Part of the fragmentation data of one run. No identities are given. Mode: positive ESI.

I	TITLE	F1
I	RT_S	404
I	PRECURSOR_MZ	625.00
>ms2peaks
MZ: 469.332, h: 100
MZ: 447.294, h: 86
MZ: 487.343, h: 43
MZ: 451.321, h: 33
MZ: 470.336, h: 31
MZ: 601.374, h: 20
MZ: 448.297, h: 19
MZ: 205.159, h: 19
MZ: 591.369, h: 19
MZ: 488.347, h: 13
MZ: 433.311, h: 13
MZ: 223.170, h: 13
MZ: 619.385, h: 12
MZ: 231.139, h: 12
MZ: 552.241, h: 11
MZ: 609.379, h: 11
MZ: 452.325, h: 10
MZ: 187.148, h: 9
MZ: 152.069, h: 9
MZ: 602.378, h: 8
MZ: 175.148, h: 7
MZ: 592.372, h: 7
MZ: 573.361, h: 7
MZ: 471.339, h: 7
MZ: 552.743, h: 6
MZ: 359.220, h: 6
MZ: 441.336, h: 6
MZ: 203.144, h: 6
MZ: 145.101, h: 5
MZ: 147.117, h: 5
MZ: 409.310, h: 5
MZ: 620.389, h: 4
MZ: 213.128, h: 4
MZ: 119.086, h: 4
MZ: 415.301, h: 4

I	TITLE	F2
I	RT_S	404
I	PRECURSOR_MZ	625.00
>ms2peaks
MZ: 447.294, h: 100
MZ: 469.332, h: 97
MZ: 487.343, h: 42
MZ: 451.322, h: 32
MZ: 470.336, h: 29
MZ: 448.297, h: 21
MZ: 601.375, h: 19
MZ: 591.370, h: 18
MZ: 205.159, h: 18
MZ: 488.346, h: 13
MZ: 619.385, h: 12
MZ: 223.170, h: 12
MZ: 433.311, h: 12
MZ: 231.139, h: 12
MZ: 359.220, h: 11
MZ: 552.241, h: 11
MZ: 609.380, h: 11
MZ: 452.326, h: 9
MZ: 187.149, h: 8
MZ: 152.069, h: 7
MZ: 602.378, h: 7
MZ: 592.373, h: 7
MZ: 552.742, h: 7
MZ: 573.361, h: 7
MZ: 175.148, h: 6
MZ: 441.338, h: 6
MZ: 471.340, h: 6
MZ: 203.144, h: 6
MZ: 145.102, h: 5
MZ: 268.207, h: 5
MZ: 147.118, h: 5
MZ: 409.310, h: 4
MZ: 620.388, h: 4
MZ: 119.086, h: 4
MZ: 449.301, h: 4
MZ: 133.101, h: 4

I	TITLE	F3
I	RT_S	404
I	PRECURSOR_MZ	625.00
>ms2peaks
MZ: 447.294, h: 100
MZ: 469.332, h: 66
MZ: 487.343, h: 30
MZ: 451.321, h: 22
MZ: 448.297, h: 22
MZ: 470.336, h: 20
MZ: 359.220, h: 15
MZ: 591.369, h: 13
MZ: 601.374, h: 13
MZ: 205.159, h: 12
MZ: 552.240, h: 10
MZ: 488.346, h: 9
MZ: 223.170, h: 8
MZ: 231.139, h: 8
MZ: 433.311, h: 8
MZ: 619.385, h: 8
MZ: 452.324, h: 7
MZ: 609.380, h: 7
MZ: 187.148, h: 6
MZ: 268.207, h: 6
MZ: 552.743, h: 6
MZ: 152.070, h: 6
MZ: 175.148, h: 5
MZ: 573.361, h: 5
MZ: 592.372, h: 4
MZ: 602.377, h: 4
MZ: 449.300, h: 4

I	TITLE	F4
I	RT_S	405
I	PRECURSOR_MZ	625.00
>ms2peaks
MZ: 447.294, h: 100
MZ: 469.332, h: 38
MZ: 448.297, h: 22
MZ: 359.220, h: 17
MZ: 487.343, h: 17
MZ: 451.321, h: 13
MZ: 470.336, h: 12
MZ: 287.174, h: 7
MZ: 552.241, h: 7
MZ: 601.375, h: 7
MZ: 205.159, h: 7
MZ: 591.368, h: 7
MZ: 268.206, h: 5
MZ: 223.170, h: 5
MZ: 331.237, h: 5
MZ: 488.346, h: 5
MZ: 231.139, h: 5
MZ: 371.204, h: 5
MZ: 619.385, h: 4
MZ: 433.311, h: 4

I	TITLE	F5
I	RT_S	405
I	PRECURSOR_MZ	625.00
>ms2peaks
MZ: 447.293, h: 100
MZ: 448.297, h: 22
MZ: 469.332, h: 19
MZ: 287.174, h: 15
MZ: 359.220, h: 15
MZ: 487.342, h: 8
MZ: 451.321, h: 6
MZ: 331.237, h: 6
MZ: 470.335, h: 5
MZ: 371.204, h: 5
MZ: 268.206, h: 4
MZ: 552.241, h: 4

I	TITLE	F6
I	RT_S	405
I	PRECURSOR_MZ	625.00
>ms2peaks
MZ: 447.293, h: 100
MZ: 287.174, h: 24
MZ: 448.297, h: 22
MZ: 469.331, h: 10
MZ: 359.220, h: 10
MZ: 371.204, h: 6
MZ: 331.236, h: 5
MZ: 487.340, h: 4
MZ: 288.177, h: 4

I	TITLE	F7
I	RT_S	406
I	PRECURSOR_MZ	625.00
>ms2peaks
MZ: 447.294, h: 100
MZ: 287.174, h: 31
MZ: 448.298, h: 22
MZ: 469.331, h: 8
MZ: 371.204, h: 6
MZ: 359.219, h: 5
MZ: 288.178, h: 5
MZ: 134.061, h: 5
MZ: 487.304, h: 5
MZ: 242.191, h: 4

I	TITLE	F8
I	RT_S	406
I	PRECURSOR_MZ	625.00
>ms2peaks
MZ: 447.293, h: 100
MZ: 287.174, h: 33
MZ: 448.297, h: 22
MZ: 487.307, h: 12
MZ: 469.331, h: 9
MZ: 134.060, h: 7
MZ: 371.204, h: 6
MZ: 242.191, h: 6
MZ: 288.177, h: 5
MZ: 491.319, h: 5
MZ: 272.238, h: 4
MZ: 449.299, h: 4

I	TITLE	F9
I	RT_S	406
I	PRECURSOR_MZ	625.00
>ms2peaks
MZ: 447.293, h: 100
MZ: 287.174, h: 28
MZ: 448.297, h: 22
MZ: 487.307, h: 19
MZ: 134.060, h: 9
MZ: 469.331, h: 9
MZ: 242.191, h: 8
MZ: 491.319, h: 7
MZ: 371.203, h: 7
MZ: 254.191, h: 5
MZ: 488.309, h: 5
MZ: 272.238, h: 5
MZ: 449.300, h: 5
MZ: 288.177, h: 5
MZ: 373.215, h: 4

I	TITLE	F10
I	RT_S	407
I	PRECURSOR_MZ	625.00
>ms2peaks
MZ: 447.293, h: 100
MZ: 448.297, h: 21
MZ: 487.305, h: 20
MZ: 287.174, h: 17
MZ: 511.158, h: 9
MZ: 491.319, h: 9
MZ: 134.061, h: 9
MZ: 242.191, h: 8
MZ: 371.204, h: 7
MZ: 469.330, h: 7
MZ: 272.238, h: 6
MZ: 488.309, h: 5
MZ: 329.137, h: 5
MZ: 449.301, h: 5
MZ: 254.191, h: 5
MZ: 265.107, h: 5
MZ: 373.215, h: 5
MZ: 284.238, h: 5
MZ: 152.068, h: 5
MZ: 201.048, h: 4

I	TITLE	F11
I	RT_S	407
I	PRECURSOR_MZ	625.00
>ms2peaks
MZ: 447.293, h: 100
MZ: 448.297, h: 23
MZ: 511.158, h: 19
MZ: 487.305, h: 16
MZ: 491.319, h: 11
MZ: 329.137, h: 9
MZ: 287.174, h: 9
MZ: 265.107, h: 8
MZ: 134.060, h: 8
MZ: 242.191, h: 8
MZ: 272.238, h: 7
MZ: 371.203, h: 7
MZ: 254.191, h: 6
MZ: 279.094, h: 6
MZ: 469.331, h: 5
MZ: 201.047, h: 5
MZ: 152.068, h: 5
MZ: 284.238, h: 5
MZ: 449.300, h: 5
MZ: 84.960, h: 5
MZ: 512.161, h: 5
MZ: 128.063, h: 4
MZ: 373.218, h: 4
MZ: 91.055, h: 4
MZ: 488.307, h: 4

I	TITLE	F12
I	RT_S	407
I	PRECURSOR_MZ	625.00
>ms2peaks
MZ: 447.293, h: 100
MZ: 511.158, h: 30
MZ: 448.297, h: 22
MZ: 491.319, h: 14
MZ: 329.136, h: 14
MZ: 487.305, h: 13
MZ: 265.107, h: 12
MZ: 272.238, h: 9
MZ: 512.161, h: 7
MZ: 254.190, h: 7
MZ: 242.191, h: 7
MZ: 371.203, h: 7
MZ: 134.060, h: 6
MZ: 201.048, h: 6
MZ: 445.279, h: 6
MZ: 279.094, h: 6
MZ: 149.024, h: 6
MZ: 128.062, h: 6
MZ: 152.068, h: 5
MZ: 373.212, h: 5
MZ: 207.066, h: 5
MZ: 84.960, h: 5
MZ: 461.273, h: 5
MZ: 284.238, h: 5
MZ: 469.329, h: 4
MZ: 252.176, h: 4
MZ: 449.299, h: 4
MZ: 499.271, h: 4
MZ: 91.054, h: 4
MZ: 119.086, h: 4
MZ: 171.080, h: 4

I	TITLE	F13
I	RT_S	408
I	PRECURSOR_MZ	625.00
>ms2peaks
MZ: 447.293, h: 100
MZ: 511.158, h: 39
MZ: 448.296, h: 22
MZ: 329.137, h: 19
MZ: 491.319, h: 18
MZ: 265.107, h: 16
MZ: 487.306, h: 11
MZ: 272.238, h: 10
MZ: 512.161, h: 10
MZ: 254.191, h: 9
MZ: 381.179, h: 8
MZ: 149.024, h: 7
MZ: 84.960, h: 7
MZ: 207.066, h: 7
MZ: 445.279, h: 7
MZ: 279.094, h: 7
MZ: 359.217, h: 6
MZ: 128.063, h: 6
MZ: 201.047, h: 6
MZ: 207.033, h: 6
MZ: 152.067, h: 6
MZ: 371.202, h: 6
MZ: 461.273, h: 6
MZ: 266.190, h: 6
MZ: 242.191, h: 6
MZ: 373.203, h: 5
MZ: 284.238, h: 5
MZ: 119.086, h: 5
MZ: 469.245, h: 5
MZ: 252.175, h: 5
MZ: 105.034, h: 5
MZ: 115.055, h: 5
MZ: 91.055, h: 5
MZ: 171.082, h: 5
MZ: 134.060, h: 5
MZ: 469.332, h: 5

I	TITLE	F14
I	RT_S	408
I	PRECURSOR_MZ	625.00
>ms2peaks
MZ: 447.293, h: 100
MZ: 511.158, h: 43
MZ: 359.218, h: 29
MZ: 329.136, h: 25
MZ: 491.319, h: 25
MZ: 448.296, h: 21
MZ: 265.107, h: 17
MZ: 254.191, h: 16
MZ: 272.238, h: 13
MZ: 381.179, h: 11
MZ: 512.162, h: 11
MZ: 279.094, h: 9
MZ: 445.278, h: 9
MZ: 201.047, h: 9
MZ: 487.305, h: 9
MZ: 152.068, h: 8
MZ: 207.034, h: 8
MZ: 461.274, h: 8
MZ: 149.024, h: 8
MZ: 84.960, h: 8
MZ: 341.208, h: 8
MZ: 128.062, h: 7
MZ: 119.087, h: 7
MZ: 266.191, h: 7
MZ: 105.034, h: 7
MZ: 207.066, h: 7
MZ: 469.247, h: 7
MZ: 373.201, h: 7
MZ: 371.202, h: 7
MZ: 360.222, h: 7
MZ: 252.175, h: 7
MZ: 469.295, h: 7
MZ: 91.055, h: 6
MZ: 223.126, h: 6
MZ: 284.237, h: 6
MZ: 115.055, h: 6

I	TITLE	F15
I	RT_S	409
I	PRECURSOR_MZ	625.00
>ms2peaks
MZ: 447.293, h: 100
MZ: 359.219, h: 81
MZ: 511.158, h: 40
MZ: 329.137, h: 31
MZ: 491.319, h: 31
MZ: 254.191, h: 22
MZ: 448.297, h: 21
MZ: 341.208, h: 20
MZ: 360.223, h: 17
MZ: 265.108, h: 15
MZ: 272.238, h: 15
MZ: 445.279, h: 13
MZ: 469.296, h: 13
MZ: 381.179, h: 13
MZ: 373.199, h: 12
MZ: 152.067, h: 11
MZ: 461.271, h: 11
MZ: 512.161, h: 11
MZ: 84.960, h: 10
MZ: 119.086, h: 10
MZ: 279.094, h: 10
MZ: 128.062, h: 10
MZ: 266.191, h: 10
MZ: 207.033, h: 9
MZ: 487.305, h: 9
MZ: 201.047, h: 9
MZ: 207.066, h: 9
MZ: 256.206, h: 9
MZ: 91.055, h: 9
MZ: 115.055, h: 8
MZ: 105.034, h: 8
MZ: 223.125, h: 8
MZ: 149.024, h: 8
MZ: 145.102, h: 7
MZ: 505.295, h: 7
MZ: 234.129, h: 7

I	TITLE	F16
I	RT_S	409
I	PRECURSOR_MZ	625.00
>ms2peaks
MZ: 359.219, h: 100
MZ: 447.293, h: 63
MZ: 511.158, h: 28
MZ: 329.137, h: 24
MZ: 341.209, h: 24
MZ: 491.319, h: 24
MZ: 360.223, h: 22
MZ: 254.191, h: 16
MZ: 445.278, h: 14
MZ: 448.297, h: 14
MZ: 373.200, h: 13
MZ: 272.237, h: 12
MZ: 265.107, h: 11
MZ: 469.294, h: 11
MZ: 201.048, h: 10
MZ: 279.094, h: 10
MZ: 119.086, h: 9
MZ: 461.271, h: 9
MZ: 152.067, h: 9
MZ: 128.062, h: 8
MZ: 84.960, h: 8
MZ: 325.126, h: 8
MZ: 256.207, h: 7
MZ: 115.055, h: 7
MZ: 381.181, h: 7
MZ: 512.162, h: 7
MZ: 207.034, h: 7
MZ: 234.130, h: 7
MZ: 207.066, h: 7
MZ: 105.071, h: 7
MZ: 91.055, h: 7
MZ: 266.192, h: 7
MZ: 284.238, h: 6
MZ: 159.117, h: 6
MZ: 252.176, h: 6
MZ: 149.024, h: 6

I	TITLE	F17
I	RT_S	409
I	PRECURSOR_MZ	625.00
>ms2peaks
MZ: 359.219, h: 100
MZ: 447.293, h: 48
MZ: 511.158, h: 28
MZ: 491.319, h: 22
MZ: 360.223, h: 21
MZ: 341.209, h: 21
MZ: 329.137, h: 18
MZ: 445.278, h: 16
MZ: 373.200, h: 14
MZ: 254.191, h: 13
MZ: 325.127, h: 13
MZ: 272.238, h: 10
MZ: 265.107, h: 10
MZ: 448.297, h: 10
MZ: 152.068, h: 9
MZ: 461.271, h: 9
MZ: 469.295, h: 9
MZ: 201.048, h: 8
MZ: 119.086, h: 8
MZ: 84.961, h: 8
MZ: 207.066, h: 8
MZ: 256.206, h: 7
MZ: 279.094, h: 7
MZ: 91.055, h: 7
MZ: 128.062, h: 7
MZ: 145.102, h: 7
MZ: 219.097, h: 7
MZ: 512.162, h: 6
MZ: 149.024, h: 6
MZ: 234.129, h: 6
MZ: 115.054, h: 6
MZ: 159.117, h: 6
MZ: 105.070, h: 6
MZ: 134.060, h: 6
MZ: 268.205, h: 6
MZ: 505.297, h: 5

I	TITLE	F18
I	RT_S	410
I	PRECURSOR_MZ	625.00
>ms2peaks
MZ: 359.218, h: 100
MZ: 447.293, h: 54
MZ: 511.158, h: 42
MZ: 491.320, h: 31
MZ: 445.278, h: 28
MZ: 325.127, h: 24
MZ: 341.208, h: 21
MZ: 360.223, h: 20
MZ: 254.191, h: 18
MZ: 373.200, h: 17
MZ: 152.069, h: 16
MZ: 329.137, h: 15
MZ: 265.107, h: 14
MZ: 272.238, h: 13
MZ: 119.086, h: 12
MZ: 461.272, h: 12
MZ: 134.061, h: 11
MZ: 279.094, h: 11
MZ: 448.297, h: 11
MZ: 201.048, h: 11
MZ: 207.066, h: 11
MZ: 219.097, h: 10
MZ: 512.162, h: 10
MZ: 84.960, h: 9
MZ: 115.055, h: 9
MZ: 91.054, h: 9
MZ: 105.071, h: 8
MZ: 149.024, h: 8
MZ: 128.062, h: 8
MZ: 505.298, h: 8
MZ: 469.297, h: 7
MZ: 145.101, h: 7
MZ: 159.117, h: 7
MZ: 487.304, h: 7
MZ: 284.239, h: 7
MZ: 256.207, h: 7

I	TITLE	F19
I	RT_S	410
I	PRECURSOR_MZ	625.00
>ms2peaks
MZ: 359.218, h: 100
MZ: 447.293, h: 90
MZ: 511.159, h: 76
MZ: 325.127, h: 56
MZ: 445.278, h: 55
MZ: 491.320, h: 50
MZ: 152.070, h: 36
MZ: 254.191, h: 33
MZ: 134.061, h: 29
MZ: 265.108, h: 26
MZ: 201.048, h: 23
MZ: 279.095, h: 23
MZ: 272.238, h: 23
MZ: 341.210, h: 21
MZ: 373.199, h: 21
MZ: 360.224, h: 21
MZ: 119.086, h: 21
MZ: 461.272, h: 21
MZ: 207.066, h: 20
MZ: 448.298, h: 19
MZ: 512.162, h: 19
MZ: 219.096, h: 18
MZ: 84.960, h: 17
MZ: 115.055, h: 17
MZ: 91.055, h: 16
MZ: 505.296, h: 16
MZ: 149.024, h: 15
MZ: 145.101, h: 15
MZ: 359.179, h: 15
MZ: 128.062, h: 15
MZ: 105.071, h: 14
MZ: 137.059, h: 14
MZ: 535.346, h: 14
MZ: 159.117, h: 13
MZ: 329.138, h: 13
MZ: 268.207, h: 12

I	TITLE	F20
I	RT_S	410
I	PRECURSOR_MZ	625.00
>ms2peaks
MZ: 447.293, h: 100
MZ: 511.158, h: 95
MZ: 325.127, h: 89
MZ: 445.278, h: 85
MZ: 491.319, h: 65
MZ: 152.070, h: 60
MZ: 134.061, h: 54
MZ: 254.191, h: 49
MZ: 359.221, h: 45
MZ: 201.047, h: 42
MZ: 279.094, h: 37
MZ: 265.108, h: 31
MZ: 272.238, h: 30
MZ: 119.086, h: 28
MZ: 461.271, h: 28
MZ: 359.200, h: 27
MZ: 137.060, h: 26
MZ: 91.055, h: 24
MZ: 219.096, h: 23
MZ: 207.066, h: 23
MZ: 470.216, h: 22
MZ: 512.162, h: 22
MZ: 115.055, h: 21
MZ: 535.344, h: 21
MZ: 448.296, h: 21
MZ: 84.960, h: 21
MZ: 128.062, h: 20
MZ: 373.200, h: 20
MZ: 105.070, h: 20
MZ: 359.180, h: 20
MZ: 159.117, h: 20
MZ: 505.297, h: 19
MZ: 145.102, h: 19
MZ: 266.191, h: 18
MZ: 446.281, h: 18
MZ: 284.239, h: 18

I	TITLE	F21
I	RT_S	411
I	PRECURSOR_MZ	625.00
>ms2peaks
MZ: 325.127, h: 100
MZ: 445.279, h: 99
MZ: 447.294, h: 88
MZ: 152.069, h: 77
MZ: 511.159, h: 75
MZ: 134.061, h: 73
MZ: 84.960, h: 60
MZ: 491.320, h: 59
MZ: 279.095, h: 52
MZ: 254.192, h: 50
MZ: 201.048, h: 49
MZ: 91.055, h: 41
MZ: 470.218, h: 37
MZ: 119.086, h: 35
MZ: 137.060, h: 35
MZ: 81.070, h: 32
MZ: 272.239, h: 32
MZ: 77.038, h: 30
MZ: 105.070, h: 28
MZ: 359.183, h: 24
MZ: 461.272, h: 24
MZ: 535.348, h: 24
MZ: 79.055, h: 23
MZ: 145.102, h: 23
MZ: 95.086, h: 22
MZ: 265.107, h: 22
MZ: 115.055, h: 22
MZ: 359.223, h: 21
MZ: 242.192, h: 21
MZ: 446.284, h: 20
MZ: 505.299, h: 20
MZ: 448.297, h: 20
MZ: 93.070, h: 19
MZ: 107.086, h: 19
MZ: 266.191, h: 19
MZ: 373.202, h: 18

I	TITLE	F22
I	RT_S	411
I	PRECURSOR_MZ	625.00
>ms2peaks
MZ: 445.278, h: 100
MZ: 447.293, h: 78
MZ: 325.127, h: 76
MZ: 134.061, h: 75
MZ: 274.275, h: 66
MZ: 152.070, h: 64
MZ: 511.159, h: 56
MZ: 491.320, h: 52
MZ: 201.048, h: 47
MZ: 279.094, h: 45
MZ: 470.216, h: 39
MZ: 254.191, h: 35
MZ: 119.086, h: 28
MZ: 272.238, h: 27
MZ: 373.201, h: 24
MZ: 137.060, h: 23
MZ: 84.960, h: 22
MZ: 446.282, h: 22
MZ: 535.345, h: 22
MZ: 242.191, h: 22
MZ: 359.185, h: 21
MZ: 91.055, h: 21
MZ: 461.270, h: 21
MZ: 105.070, h: 21
MZ: 128.062, h: 20
MZ: 115.055, h: 19
MZ: 185.125, h: 18
MZ: 265.107, h: 18
MZ: 145.101, h: 18
MZ: 505.299, h: 17
MZ: 240.175, h: 17
MZ: 395.148, h: 17
MZ: 266.191, h: 17
MZ: 316.192, h: 16
MZ: 207.066, h: 16
MZ: 284.238, h: 16

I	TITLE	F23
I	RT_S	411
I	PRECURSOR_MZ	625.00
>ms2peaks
MZ: 274.275, h: 100
MZ: 445.278, h: 47
MZ: 134.061, h: 39
MZ: 447.293, h: 33
MZ: 152.070, h: 32
MZ: 325.127, h: 25
MZ: 491.319, h: 20
MZ: 279.094, h: 20
MZ: 511.159, h: 19
MZ: 201.047, h: 18
MZ: 275.278, h: 17
MZ: 373.199, h: 14
MZ: 119.086, h: 13
MZ: 242.191, h: 12
MZ: 256.265, h: 12
MZ: 272.238, h: 11
MZ: 470.216, h: 11
MZ: 254.191, h: 11
MZ: 535.346, h: 11
MZ: 91.055, h: 9
MZ: 446.282, h: 9
MZ: 461.270, h: 9
MZ: 84.960, h: 8
MZ: 505.299, h: 8
MZ: 395.148, h: 8
MZ: 105.071, h: 8
MZ: 128.062, h: 8
MZ: 137.060, h: 8
MZ: 115.055, h: 8
MZ: 252.176, h: 7
MZ: 207.067, h: 7
MZ: 145.101, h: 7
MZ: 266.192, h: 7
MZ: 256.207, h: 7
MZ: 579.368, h: 7
MZ: 185.121, h: 7

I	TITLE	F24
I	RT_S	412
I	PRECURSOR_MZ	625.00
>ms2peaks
MZ: 274.275, h: 100
MZ: 445.277, h: 22
MZ: 134.060, h: 19
MZ: 275.278, h: 17
MZ: 152.070, h: 15
MZ: 447.293, h: 15
MZ: 256.264, h: 12
MZ: 511.158, h: 9
MZ: 491.319, h: 9
MZ: 373.200, h: 8
MZ: 325.127, h: 8
MZ: 201.047, h: 7
MZ: 279.094, h: 7
MZ: 242.192, h: 6
MZ: 119.086, h: 6
MZ: 272.238, h: 6
MZ: 535.345, h: 5
MZ: 88.076, h: 5
MZ: 446.282, h: 4
MZ: 106.087, h: 4
MZ: 185.124, h: 4
MZ: 91.055, h: 4
MZ: 395.148, h: 4
MZ: 207.067, h: 4
MZ: 254.191, h: 4

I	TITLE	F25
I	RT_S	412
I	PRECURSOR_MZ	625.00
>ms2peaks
MZ: 274.275, h: 100
MZ: 445.278, h: 19
MZ: 275.278, h: 18
MZ: 134.060, h: 14
MZ: 256.264, h: 13
MZ: 152.070, h: 12
MZ: 447.292, h: 11
MZ: 511.158, h: 8
MZ: 373.199, h: 6
MZ: 491.319, h: 6
MZ: 453.117, h: 5
MZ: 88.076, h: 5
MZ: 242.191, h: 5
MZ: 201.047, h: 5
MZ: 272.238, h: 5
MZ: 279.094, h: 5
MZ: 106.086, h: 4
MZ: 119.086, h: 4
MZ: 207.066, h: 4
MZ: 149.024, h: 4
MZ: 325.127, h: 4

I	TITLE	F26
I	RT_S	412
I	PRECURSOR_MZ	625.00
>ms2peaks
MZ: 274.275, h: 100
MZ: 445.278, h: 20
MZ: 275.279, h: 19
MZ: 256.264, h: 12
MZ: 453.116, h: 11
MZ: 447.292, h: 11
MZ: 134.061, h: 11
MZ: 152.070, h: 11
MZ: 149.024, h: 9
MZ: 511.158, h: 8
MZ: 207.066, h: 7
MZ: 373.199, h: 5
MZ: 491.320, h: 5
MZ: 272.238, h: 5
MZ: 88.076, h: 5
MZ: 106.086, h: 5
MZ: 265.108, h: 5
MZ: 119.086, h: 5
MZ: 201.048, h: 4
MZ: 446.282, h: 4
MZ: 535.344, h: 4
MZ: 395.147, h: 4
MZ: 279.095, h: 4

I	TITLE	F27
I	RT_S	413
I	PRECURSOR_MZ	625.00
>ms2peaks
MZ: 274.275, h: 100
MZ: 445.278, h: 30
MZ: 453.116, h: 27
MZ: 149.024, h: 18
MZ: 275.278, h: 17
MZ: 447.293, h: 17
MZ: 207.066, h: 14
MZ: 289.190, h: 13
MZ: 256.265, h: 12
MZ: 152.070, h: 12
MZ: 134.061, h: 11
MZ: 511.159, h: 9
MZ: 297.040, h: 9
MZ: 272.238, h: 8
MZ: 355.082, h: 8
MZ: 491.319, h: 7
MZ: 265.108, h: 7
MZ: 395.148, h: 7
MZ: 535.345, h: 6
MZ: 373.199, h: 6
MZ: 446.280, h: 6
MZ: 230.248, h: 6
MZ: 119.086, h: 6
MZ: 454.119, h: 6
MZ: 201.047, h: 6
MZ: 189.056, h: 5
MZ: 279.095, h: 5
MZ: 413.125, h: 5
MZ: 84.960, h: 5
MZ: 106.086, h: 5
MZ: 91.055, h: 5
MZ: 224.145, h: 5
MZ: 88.077, h: 5
MZ: 254.191, h: 4
MZ: 579.372, h: 4
MZ: 115.055, h: 4

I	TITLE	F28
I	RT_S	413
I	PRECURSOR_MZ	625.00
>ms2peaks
MZ: 274.275, h: 100
MZ: 453.116, h: 62
MZ: 445.278, h: 52
MZ: 289.189, h: 50
MZ: 149.024, h: 40
MZ: 447.293, h: 32
MZ: 207.066, h: 27
MZ: 230.249, h: 24
MZ: 297.040, h: 18
MZ: 355.082, h: 18
MZ: 275.278, h: 18
MZ: 152.069, h: 16
MZ: 272.238, h: 16
MZ: 134.061, h: 15
MZ: 454.119, h: 14
MZ: 413.124, h: 12
MZ: 395.149, h: 12
MZ: 535.345, h: 12
MZ: 491.319, h: 12
MZ: 256.264, h: 11
MZ: 189.056, h: 11
MZ: 119.086, h: 11
MZ: 201.047, h: 11
MZ: 279.094, h: 11
MZ: 446.281, h: 11
MZ: 511.159, h: 11
MZ: 265.107, h: 11
MZ: 224.144, h: 9
MZ: 254.191, h: 9
MZ: 579.371, h: 9
MZ: 240.176, h: 9
MZ: 91.055, h: 9
MZ: 290.192, h: 8
MZ: 84.960, h: 8
MZ: 373.199, h: 8
MZ: 284.238, h: 8

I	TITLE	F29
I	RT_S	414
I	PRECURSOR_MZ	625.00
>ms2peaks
MZ: 289.189, h: 100
MZ: 453.116, h: 75
MZ: 445.278, h: 61
MZ: 274.275, h: 57
MZ: 149.024, h: 47
MZ: 447.293, h: 42
MZ: 230.248, h: 40
MZ: 207.066, h: 32
MZ: 355.082, h: 23
MZ: 297.040, h: 22
MZ: 272.238, h: 19
MZ: 290.192, h: 18
MZ: 454.120, h: 16
MZ: 152.068, h: 15
MZ: 535.345, h: 14
MZ: 413.124, h: 14
MZ: 395.147, h: 14
MZ: 119.086, h: 13
MZ: 446.281, h: 13
MZ: 265.107, h: 13
MZ: 189.056, h: 13
MZ: 491.319, h: 13
MZ: 240.175, h: 12
MZ: 201.048, h: 12
MZ: 134.060, h: 12
MZ: 329.137, h: 12
MZ: 279.094, h: 12
MZ: 579.369, h: 11
MZ: 84.960, h: 11
MZ: 128.062, h: 11
MZ: 254.191, h: 11
MZ: 339.194, h: 11
MZ: 284.238, h: 10
MZ: 224.144, h: 10
MZ: 469.246, h: 10
MZ: 275.277, h: 10

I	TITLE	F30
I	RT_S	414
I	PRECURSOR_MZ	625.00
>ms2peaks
MZ: 289.189, h: 100
MZ: 445.278, h: 44
MZ: 453.116, h: 40
MZ: 447.292, h: 30
MZ: 230.248, h: 28
MZ: 149.024, h: 25
MZ: 207.066, h: 19
MZ: 274.275, h: 17
MZ: 290.193, h: 16
MZ: 339.194, h: 14
MZ: 297.040, h: 13
MZ: 272.238, h: 12
MZ: 355.082, h: 12
MZ: 535.345, h: 11
MZ: 329.137, h: 10
MZ: 119.086, h: 9
MZ: 240.175, h: 9
MZ: 279.094, h: 9
MZ: 152.069, h: 9
MZ: 454.119, h: 9
MZ: 446.281, h: 8
MZ: 469.243, h: 8
MZ: 201.047, h: 8
MZ: 579.370, h: 8
MZ: 413.124, h: 8
MZ: 395.149, h: 8
MZ: 254.191, h: 8
MZ: 84.960, h: 8
MZ: 134.061, h: 7
MZ: 236.143, h: 7
MZ: 128.062, h: 7
MZ: 91.055, h: 7
MZ: 491.318, h: 7
MZ: 189.055, h: 7
MZ: 115.054, h: 7
MZ: 284.238, h: 7

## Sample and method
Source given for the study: cover crops
Preparation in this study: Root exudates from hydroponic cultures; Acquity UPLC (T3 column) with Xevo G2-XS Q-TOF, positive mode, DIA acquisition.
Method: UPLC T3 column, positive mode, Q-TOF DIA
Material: root exudate
Setting: hydroponic
Data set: CoverCrop RootExudates LCMS/MS DIA
Keywords: cover crops, root exudates
